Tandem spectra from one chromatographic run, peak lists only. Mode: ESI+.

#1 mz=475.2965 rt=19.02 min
#Product m/z  norm. int.
56.926  2
72.998  2
81.025  1
84.979  1
91.014  2
95.110  1
123.023  1
135.156  1
137.049  1
148.994  1
251.034  10
307.144  40
335.021  2
363.222  100
363.860  1
364.286  1
401.223  2
418.391  1
419.288  22
439.445  2
440.445  2
457.341  7

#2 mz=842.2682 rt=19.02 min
#Product m/z  norm. int.
80.995  5
85.944  5
94.900  4
111.122  4
135.118  4
152.120  7
165.030  5
183.996  22
207.019  3
237.168  7
266.221  10
293.181  5
322.216  5
323.256  11
327.125  3
339.246  4
397.139  4
469.123  4
491.207  4
571.975  100
603.017  4
614.007  7
627.940  5
642.073  9
661.078  5
661.461  37
686.069  13
699.940  4
700.256  5
714.243  8
716.369  4
752.245  5
785.442  4
785.872  4
810.470  5
826.300  5

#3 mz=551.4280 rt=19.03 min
#Product m/z  norm. int.
86.058  8
91.049  2
104.140  57
147.002  8
149.049  8
150.039  4
167.018  7
168.023  3
184.101  5
211.087  2
221.081  17
222.094  14
225.031  11
226.059  11
226.941  3
239.021  28
240.146  16
295.110  6
296.120  10
299.109  9
300.128  9
313.013  2
346.258  7
355.899  2
369.159  3
370.041  10
383.242  3
439.244  11
448.411  2
477.338  2
492.302  100
493.010  2
495.224  11
497.322  3
515.694  2
533.386  5

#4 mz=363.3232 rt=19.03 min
#Product m/z  norm. int.
56.979  47
67.062  4
68.988  6
80.960  12
83.050  6
84.044  4
85.076  6
89.091  3
95.110  11
107.052  3
109.069  11
121.143  7
123.101  11
132.982  3
135.090  7
137.136  3
143.145  3
148.958  99
163.080  4
167.157  3
175.204  3
179.183  3
194.996  5
202.113  6
203.023  3
213.200  4
247.187  3
251.023  100
306.028  3
307.115  57
313.178  3
317.247  12
321.125  3
327.113  7
335.180  8
345.245  14

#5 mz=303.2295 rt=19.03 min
#Product m/z  norm. int.
55.028  22
56.967  80
68.994  29
70.940  38
80.923  27
83.074  27
85.037  26
93.067  21
95.114  62
97.113  27
99.081  70
100.091  42
102.991  22
107.085  40
109.074  59
119.013  24
121.080  76
122.962  32
133.120  32
135.100  42
145.123  45
147.114  53
149.027  42
159.075  30
161.064  27
163.031  53
187.211  27
191.095  32
201.024  27
214.126  29
219.038  30
229.059  31
243.088  34
257.129  100
275.137  27
284.985  45

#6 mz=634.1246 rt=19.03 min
#Product m/z  norm. int.
67.025  7
69.054  2
88.948  3
93.106  4
95.044  100
113.097  9
121.108  2
127.975  3
138.069  8
156.114  61
174.111  19
184.079  7
215.932  2
291.275  6
355.946  3
356.901  3
370.813  2
383.805  5
384.652  3
385.131  3
398.733  3
399.469  3
399.969  3
401.022  2
425.429  3
425.791  5
426.798  4
440.866  4
455.306  3
467.977  9
468.870  4
481.719  2
482.951  3
509.957  8
524.739  4
551.918  9

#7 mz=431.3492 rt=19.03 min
#Product m/z  norm. int.
56.893  24
71.080  18
73.060  21
74.074  21
75.082  14
81.084  25
83.092  19
84.984  39
90.982  30
95.022  13
107.125  17
109.064  23
114.991  22
119.075  100
123.057  55
133.045  58
135.089  57
139.095  12
149.066  23
165.024  19
167.007  19
171.143  15
199.053  18
202.053  25
217.054  22
225.152  82
235.080  19
275.048  15
291.047  23
313.055  29
344.950  16
347.273  19
361.081  52
375.158  98
412.971  20
413.401  31

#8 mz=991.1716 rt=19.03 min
#Product m/z  norm. int.
104.098  12
148.975  90
354.788  47
382.715  26
383.159  21
398.099  12
398.467  14
398.786  15
410.752  69
424.762  51
425.976  26
438.798  14
450.798  13
452.854  59
466.787  38
467.538  30
468.022  24
482.007  14
482.851  17
494.808  48
508.925  30
509.873  85
510.235  17
512.701  21
523.806  28
524.662  13
532.928  15
536.830  100
576.902  21
578.893  26
609.023  11
618.152  12
618.942  91
621.035  34
652.962  14
689.018  26

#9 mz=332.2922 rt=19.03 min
#Product m/z  norm. int.
56.947  26
71.038  23
81.096  14
82.988  17
85.094  28
95.050  22
96.129  11
97.116  19
98.934  10
101.055  9
105.084  9
108.124  14
111.066  18
133.099  8
134.074  11
135.170  8
137.102  10
139.167  8
147.151  17
148.989  100
151.031  8
168.192  12
191.107  11
203.040  8
215.226  10
223.072  18
225.173  20
240.141  15
251.154  13
271.845  9
276.040  8
279.184  10
286.207  13
297.044  10
314.255  34
315.304  30

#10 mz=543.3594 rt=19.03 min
#Product m/z  norm. int.
85.056  1
104.133  6
105.008  1
147.004  1
184.092  1
185.150  1
224.167  1
225.029  8
226.124  1
281.108  17
291.091  1
299.122  1
321.257  1
341.195  1
347.121  5
375.171  6
403.376  1
431.254  71
431.790  2
456.340  1
459.380  3
469.345  2
484.300  9
487.310  100
515.428  20
525.317  3

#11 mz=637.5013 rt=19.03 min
#Product m/z  norm. int.
83.089  2
95.002  1
109.120  2
111.128  1
124.893  1
137.079  1
147.087  1
184.072  6
185.005  1
238.962  2
279.191  1
299.233  1
337.006  4
339.374  3
355.184  2
379.369  1
381.089  2
393.134  11
413.219  1
449.245  2
463.353  1
469.242  6
525.154  38
525.716  2
580.758  1
581.253  100
619.551  3

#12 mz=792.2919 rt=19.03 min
#Product m/z  norm. int.
69.019  12
70.070  6
71.019  8
73.912  9
81.052  9
83.073  42
84.081  8
85.027  15
97.122  25
98.039  7
100.135  8
103.955  7
109.112  10
111.102  10
112.066  18
123.132  12
125.958  12
140.157  21
146.993  5
151.042  5
168.095  16
184.056  100
196.153  8
235.187  15
238.105  6
240.178  6
249.272  8
250.231  6
254.216  11
266.278  15
355.165  6
359.107  5
490.062  86
533.978  17
733.481  10
756.463  7

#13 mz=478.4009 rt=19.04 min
#Product m/z  norm. int.
69.984  1
71.019  3
72.986  1
87.995  100
91.066  1
149.009  6
151.003  2
166.995  4
199.208  34
200.190  38
201.141  19
221.096  4
222.093  2
223.099  4
225.086  6
227.067  4
239.111  4
240.083  2
241.144  4
282.982  1
295.227  3
296.158  1
297.077  5
299.023  3
301.031  4
337.388  2
355.041  1
371.107  6
383.291  1
442.350  1
460.302  1
478.404  19

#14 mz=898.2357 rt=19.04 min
#Product m/z  norm. int.
184.068  54
221.075  42
337.000  43
356.881  100
384.808  96
398.835  51
427.815  42
440.843  74
445.073  43
451.254  53
456.828  46
465.331  42
481.111  40
485.479  48
499.049  55
503.142  65
504.520  43
510.887  44
534.917  47
547.177  49
597.057  49
598.878  79
601.080  42
602.048  55
612.900  47
616.917  79
617.243  68
637.155  42
641.070  74
660.114  41
663.220  46
664.750  75
699.448  44
721.940  45
755.233  43
846.584  80

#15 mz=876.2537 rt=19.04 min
#Product m/z  norm. int.
86.010  15
95.093  17
97.979  16
109.999  14
112.108  45
123.021  12
125.948  20
127.077  22
141.017  14
182.058  25
184.041  45
185.069  20
252.201  72
253.171  100
254.988  22
276.927  15
281.018  11
281.345  19
286.881  15
298.299  62
299.121  25
308.332  13
378.792  14
418.143  14
455.020  14
473.151  11
495.075  14
514.921  15
547.081  16
553.898  16
602.714  15
604.385  25
624.949  14
649.309  20
817.590  14
822.296  14

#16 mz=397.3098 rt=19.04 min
#Product m/z  norm. int.
56.953  29
58.957  9
69.053  12
71.027  19
73.009  92
83.115  15
85.054  14
85.939  12
87.010  100
94.998  25
96.997  22
99.049  9
104.981  51
109.019  13
111.993  16
117.090  10
118.980  6
123.058  8
126.029  7
135.067  7
141.856  10
202.142  16
268.104  8
285.235  11
286.034  20
286.357  12
294.259  14
338.182  15
339.030  10
342.245  32
345.319  7
356.036  8
362.334  11
370.328  8
380.233  24
380.720  8

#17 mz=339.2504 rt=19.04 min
#Product m/z  norm. int.
54.943  10
56.945  27
67.030  10
69.030  25
81.038  15
83.095  24
93.010  6
95.066  20
101.029  7
107.065  5
109.144  15
111.047  13
121.142  14
123.128  5
125.037  8
131.039  5
135.181  10
147.141  5
149.058  8
153.000  6
157.018  7
163.129  5
165.084  5
167.130  5
171.032  12
174.989  19
181.076  6
185.047  17
188.946  17
199.037  13
203.041  10
209.150  6
227.064  5
265.171  7
283.210  100
321.206  16

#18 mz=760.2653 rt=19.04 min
#Product m/z  norm. int.
69.016  5
81.026  19
83.050  12
84.996  9
95.023  13
97.083  7
99.123  5
111.132  6
113.086  12
123.064  8
125.097  4
149.129  5
168.171  6
170.180  5
184.099  91
185.116  18
228.011  4
238.093  6
239.277  15
240.252  11
264.144  5
265.244  5
282.192  63
283.285  100
283.810  6
298.976  5
300.305  6
301.029  7
327.194  17
328.973  4
365.055  4
423.341  5
504.133  5
659.176  6
701.313  4
743.596  9

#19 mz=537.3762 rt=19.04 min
#Product m/z  norm. int.
73.009  12
81.004  8
84.991  7
104.044  10
111.078  7
123.143  8
133.105  8
137.018  7
149.017  34
167.050  23
183.958  9
194.020  6
221.040  10
223.199  12
239.050  11
263.063  7
281.107  25
281.973  13
299.075  93
300.061  100
344.956  8
345.967  14
358.747  12
359.929  21
369.123  8
415.062  8
416.047  43
425.158  26
449.205  7
477.414  8
481.243  23
483.477  8
493.179  9
501.452  13
503.948  10
519.267  10

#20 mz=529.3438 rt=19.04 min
#Product m/z  norm. int.
56.988  4
81.028  4
86.065  6
95.107  4
97.094  4
105.108  30
111.135  4
119.018  42
123.120  8
133.152  7
135.130  4
165.062  3
184.104  100
185.079  46
186.057  28
258.910  3
341.229  6
347.316  4
357.274  4
362.131  6
362.923  6
363.367  7
370.273  4
401.164  13
414.304  5
417.227  5
418.207  31
419.189  96
454.513  3
457.240  12
470.288  5
473.518  3
474.347  11
475.271  76
487.300  5
513.404  38

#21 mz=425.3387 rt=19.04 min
#Product m/z  norm. int.
56.991  25
67.020  16
68.970  27
71.083  19
81.011  17
83.114  22
84.936  14
95.094  31
97.043  17
98.984  16
109.036  22
123.038  20
135.163  11
137.016  14
139.087  13
149.029  20
151.012  14
167.104  12
185.082  10
203.077  30
215.193  12
229.111  10
233.210  15
245.202  12
257.090  10
271.317  10
285.162  10
313.237  27
327.238  10
341.258  26
365.280  11
368.194  11
369.290  100
397.235  50
407.297  64
407.668  11

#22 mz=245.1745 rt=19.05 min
#Product m/z  norm. int.
54.963  30
55.937  7
56.970  41
67.032  6
69.036  8
71.047  18
79.084  5
83.055  17
84.072  14
87.054  33
93.025  8
95.107  22
105.123  8
109.096  11
111.075  5
115.106  100
119.042  15
121.078  13
131.109  5
133.044  16
135.103  15
145.019  23
147.096  20
149.130  7
157.015  4
161.038  29
163.077  25
174.910  4
175.226  8
178.847  4
185.136  11
187.168  6
189.129  15
216.925  14
221.907  5
227.023  5

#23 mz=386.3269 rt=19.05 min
#Product m/z  norm. int.
56.993  11
71.044  8
73.038  22
74.042  11
81.046  6
85.100  5
87.004  9
91.066  25
92.032  5
95.064  8
97.093  6
99.088  8
100.957  47
118.965  7
149.068  24
150.096  12
167.061  19
167.950  8
221.081  24
222.058  32
225.030  83
226.035  100
227.022  14
228.119  11
239.078  28
240.140  45
295.129  5
296.021  14
298.999  8
300.072  36
313.964  10
326.968  5
330.190  7
358.695  6
368.384  21
368.976  5

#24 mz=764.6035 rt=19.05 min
#Product m/z  norm. int.
70.952  10
80.983  3
82.881  3
115.050  31
117.005  2
123.993  2
133.011  9
135.970  2
148.965  100
167.023  20
184.002  34
185.177  3
201.169  3
235.050  3
245.102  3
279.002  8
363.249  5
365.058  2
369.231  3
379.220  4
381.301  9
391.428  3
405.087  4
406.247  15
473.227  3
496.782  2
519.179  2
549.073  3
581.400  3
604.112  3
623.729  2
704.344  3
705.571  3
718.466  3
746.673  29
747.432  3

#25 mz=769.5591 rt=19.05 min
#Product m/z  norm. int.
184.127  10
267.131  2
301.113  8
327.050  1
379.338  38
413.321  100

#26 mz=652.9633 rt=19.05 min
#Product m/z  norm. int.
184.009  6
272.189  4
284.987  10
354.804  14
356.900  18
382.701  11
385.086  8
396.685  4
399.916  6
400.882  8
426.752  33
440.326  4
442.690  6
455.781  4
468.306  4
468.840  53
473.050  3
481.897  4
482.958  5
483.419  5
483.823  16
499.000  5
510.423  4
510.816  47
511.224  14
514.911  5
525.898  31
526.371  9
542.825  5
553.049  100
553.859  5
557.972  10
584.996  24
590.458  4
634.860  4
635.274  4

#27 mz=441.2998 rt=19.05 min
#Product m/z  norm. int.
57.053  57
67.023  8
69.018  11
71.010  8
80.987  20
83.050  15
95.090  20
97.106  16
99.023  88
109.060  15
111.060  12
121.094  13
123.081  16
135.158  13
149.077  9
153.025  18
159.075  53
181.013  20
203.054  7
217.191  13
227.078  8
247.211  11
255.040  17
265.172  29
273.042  32
283.134  7
299.127  7
311.175  84
329.154  100
339.279  7
341.324  17
352.083  32
367.164  17
381.300  61
385.241  57
423.345  21

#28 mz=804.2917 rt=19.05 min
#Product m/z  norm. int.
81.098  17
83.057  5
95.078  19
95.991  10
98.111  17
109.109  13
112.044  8
121.159  6
123.121  5
126.099  9
140.082  7
141.037  5
154.074  7
155.188  5
168.059  11
184.132  10
196.204  5
210.188  8
211.132  4
264.187  5
265.327  15
280.333  56
281.281  83
282.187  19
283.220  27
290.316  12
291.338  29
301.087  5
302.218  7
308.268  12
309.308  30
326.287  39
327.228  66
413.276  55
414.300  100
415.271  70

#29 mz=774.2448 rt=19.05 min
#Product m/z  norm. int.
70.023  5
81.117  13
83.006  9
95.030  8
97.070  6
100.072  43
123.096  12
124.068  25
149.068  4
182.101  17
184.103  37
217.188  6
221.089  5
223.128  8
226.971  4
235.182  100
239.051  6
240.022  4
241.126  5
242.131  7
253.251  69
256.165  70
270.136  15
278.203  9
296.244  10
299.301  4
300.135  37
354.826  5
405.177  4
424.839  7
466.805  9
508.799  9
540.826  9
574.343  7
604.082  5
713.922  7

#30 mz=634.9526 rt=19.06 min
#Product m/z  norm. int.
96.134  6
156.093  11
157.180  8
354.848  7
357.035  17
371.825  7
384.815  86
385.902  7
398.427  16
398.987  13
399.652  31
400.657  23
427.039  38
427.715  7
440.240  6
440.684  10
441.021  6
441.754  26
442.254  8
467.369  6
468.524  8
468.874  57
483.102  14
484.000  22
484.857  8
494.892  6
509.844  6
510.297  7
510.867  100
511.739  7
525.260  6
525.893  27
526.357  6
552.998  61
584.756  7
617.135  10

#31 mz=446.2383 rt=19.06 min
#Product m/z  norm. int.
71.077  12
73.058  38
74.096  9
80.996  7
83.014  9
87.979  9
91.092  28
99.060  100
102.080  18
119.001  19
148.987  24
150.001  12
167.079  12
184.203  8
185.015  7
186.006  10
187.057  8
202.146  14
203.103  41
204.071  31
205.076  18
225.099  10
234.097  9
239.121  9
240.172  10
281.268  9
285.167  11
325.911  9
334.226  8
335.251  18
342.055  21
358.828  13
359.163  25
359.833  56
360.226  53
390.284  28

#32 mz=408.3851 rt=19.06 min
#Product m/z  norm. int.
56.984  49
57.935  25
70.997  41
81.000  100
83.107  20
94.036  26
95.009  33
97.046  37
102.049  17
104.098  24
111.150  22
123.133  34
125.026  24
127.006  21
133.038  34
149.006  64
165.082  29
166.966  55
175.021  18
184.114  58
195.057  48
202.089  50
206.046  26
211.173  18
226.186  24
239.028  21
250.163  55
279.082  19
284.927  20
295.210  31
296.300  48
351.226  22
352.269  72
362.323  30
372.260  30
390.273  57

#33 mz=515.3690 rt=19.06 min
#Product m/z  norm. int.
56.926  6
71.054  5
79.031  5
84.979  9
88.055  8
95.925  5
97.072  8
102.087  100
108.993  5
119.089  29
125.026  7
133.007  5
135.086  9
137.027  7
146.911  5
202.964  8
229.062  9
292.144  5
327.165  8
347.154  9
348.074  13
355.311  11
359.253  8
387.190  5
403.215  32
404.204  91
414.265  49
415.298  9
442.328  5
456.129  5
457.209  20
459.313  8
460.332  68
463.348  6
481.359  28
498.419  14

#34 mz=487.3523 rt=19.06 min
#Product m/z  norm. int.
57.032  4
61.988  9
68.953  2
81.009  8
83.066  7
97.076  6
109.082  6
112.938  3
123.023  3
139.134  2
146.952  13
154.958  4
174.106  3
195.029  3
203.041  5
215.927  2
219.159  2
249.075  3
254.308  3
263.197  2
272.253  3
284.715  3
331.309  3
340.204  3
341.101  3
346.335  100
346.905  5
358.652  3
375.174  15
429.381  4
431.267  25
443.212  5
444.402  3
445.480  4
469.399  17
469.846  3

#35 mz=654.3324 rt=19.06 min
#Product m/z  norm. int.
82.961  2
95.056  2
109.069  6
121.064  3
123.038  3
244.072  3
267.072  2
354.690  3
355.132  5
355.955  4
357.094  2
357.707  2
381.345  4
390.786  2
393.243  4
397.133  2
398.067  4
467.439  4
468.828  3
479.285  3
479.790  2
485.435  2
525.209  26
525.635  2
537.931  2
541.418  2
554.096  5
565.366  2
580.757  3
581.209  100
583.454  4
594.071  2
601.444  3
636.367  4
637.357  67
637.738  7

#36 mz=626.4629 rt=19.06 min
#Product m/z  norm. int.
72.955  10
81.033  11
95.080  8
123.132  16
149.053  11
151.081  7
166.851  8
221.121  24
222.055  9
223.075  18
224.996  41
226.002  9
226.825  10
227.141  20
239.026  44
240.065  16
241.061  25
270.291  8
277.011  7
278.149  12
284.738  6
295.164  32
296.155  10
297.099  21
299.090  14
300.942  11
313.177  20
314.221  14
352.182  7
355.108  6
368.361  100
369.066  10
370.185  13
370.989  7
555.508  17
573.510  12

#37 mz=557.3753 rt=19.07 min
#Product m/z  norm. int.
95.077  1
133.136  2
218.878  1
238.858  2
239.164  2
243.097  1
295.098  14
389.147  10
395.312  1
413.385  1
441.302  1
444.899  3
445.289  77
446.281  2
483.245  5
501.342  100
521.452  1
539.214  3
539.642  3

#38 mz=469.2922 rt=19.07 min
#Product m/z  norm. int.
56.991  1
70.990  1
97.129  1
109.033  1
111.098  1
123.159  2
183.931  1
219.179  1
233.157  2
236.766  2
237.178  79
237.850  1
255.178  100
273.154  4
369.300  5
413.307  2
433.331  1
452.193  1

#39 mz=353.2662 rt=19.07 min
#Product m/z  norm. int.
55.032  18
56.960  86
68.947  34
71.007  33
81.090  50
83.081  59
85.073  35
93.030  14
95.074  54
99.001  45
99.907  14
107.117  20
109.085  41
111.144  58
121.131  22
123.027  35
125.032  13
135.035  23
137.067  29
139.106  20
145.050  13
147.100  12
149.046  14
151.131  12
156.941  13
163.088  16
185.194  11
219.156  20
225.064  11
239.235  11
241.197  63
265.250  13
269.210  13
279.050  12
297.208  100
335.218  64

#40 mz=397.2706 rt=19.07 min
#Product m/z  norm. int.
55.006  16
57.007  70
66.991  26
69.021  36
71.042  42
81.005  43
83.041  49
85.122  37
95.127  81
97.018  38
109.059  50
111.106  33
112.121  16
119.042  77
123.096  32
124.972  18
127.111  18
133.087  32
135.176  26
137.167  30
140.086  26
140.950  21
151.092  23
159.001  16
164.934  17
173.051  29
178.936  17
191.094  19
227.148  20
285.207  100
299.178  19
309.267  16
333.035  18
341.081  36
361.240  16
379.347  63

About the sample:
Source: Homo sapiens
Instrument: Orbitrap Eclipse
Study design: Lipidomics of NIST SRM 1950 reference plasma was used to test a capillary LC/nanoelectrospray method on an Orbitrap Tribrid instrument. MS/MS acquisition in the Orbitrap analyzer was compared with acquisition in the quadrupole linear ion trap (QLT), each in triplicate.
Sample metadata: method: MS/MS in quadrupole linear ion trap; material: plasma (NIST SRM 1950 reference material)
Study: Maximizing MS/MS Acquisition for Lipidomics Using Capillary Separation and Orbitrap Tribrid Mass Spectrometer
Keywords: lipidomics, nanoLC, tribrid instrument
